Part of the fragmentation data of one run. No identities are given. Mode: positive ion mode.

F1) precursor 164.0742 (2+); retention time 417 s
mass/charge | Height
133.032 | 100
70.066 | 92
118.069 | 90
164.074 | 74
116.071 | 35
61.011 | 31
146.081 | 12
87.027 | 10
88.040 | 9
122.081 | 5

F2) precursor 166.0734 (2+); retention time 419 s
mass/charge | Height
120.081 | 100
103.055 | 19
131.049 | 3
93.071 | 3
79.055 | 2

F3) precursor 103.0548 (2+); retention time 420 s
mass/charge | Height
103.055 | 100
95.050 | 21
105.045 | 14
53.040 | 7
77.039 | 5
77.943 | 2
96.228 | 2
78.949 | 1
82.440 | 1
66.945 | 1

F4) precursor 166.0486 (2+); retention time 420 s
mass/charge | Height
120.081 | 100
103.055 | 16
131.049 | 3
93.070 | 3

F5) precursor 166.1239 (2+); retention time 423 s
mass/charge | Height
120.081 | 100
103.055 | 18
131.049 | 3
93.071 | 3
79.055 | 2

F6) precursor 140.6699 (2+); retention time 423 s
mass/charge | Height
95.061 | 100
96.069 | 93
123.056 | 13
97.077 | 9
68.050 | 6
54.035 | 4

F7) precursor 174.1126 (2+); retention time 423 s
mass/charge | Height
156.066 | 100
82.066 | 32
84.045 | 32
174.113 | 31
128.071 | 28
128.107 | 18
156.102 | 11
70.066 | 8
110.061 | 7
110.097 | 7

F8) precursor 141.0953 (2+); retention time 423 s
mass/charge | Height
95.061 | 100
96.069 | 93
123.056 | 10
97.076 | 8
68.050 | 6
54.035 | 3

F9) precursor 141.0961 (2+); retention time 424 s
mass/charge | Height
95.061 | 100
96.069 | 91
123.055 | 12
68.050 | 7
97.076 | 6
54.035 | 4

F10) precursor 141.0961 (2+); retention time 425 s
mass/charge | Height
95.061 | 100
96.069 | 90
123.056 | 11
97.077 | 7
68.050 | 6
54.035 | 4

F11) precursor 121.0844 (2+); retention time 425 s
mass/charge | Height
121.085 | 100
104.058 | 37
94.074 | 7
92.058 | 4
93.071 | 2
103.055 | 2
96.053 | 2
106.049 | 2
54.043 | 1

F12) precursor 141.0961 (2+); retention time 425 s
mass/charge | Height
95.061 | 100
96.069 | 94
123.056 | 12
68.050 | 7
97.076 | 6
54.035 | 4

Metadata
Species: Homo sapiens
Instrument: Thermo Q Exactive HF hybrid Orbitrap
Study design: Global polar stool metabolomics in children at high risk of peanut allergy, comparing those who developed peanut allergy with those who stayed tolerant. Stool was sampled in infancy and again in mid-childhood from the same children.
This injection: material: feces; clinical group: peanut allergic; chromatography: HILIC; SeQuant ZIC-pHILIC (150 x 2.1 mm,5um); allergic infant: Allergic 8 yrs
Title: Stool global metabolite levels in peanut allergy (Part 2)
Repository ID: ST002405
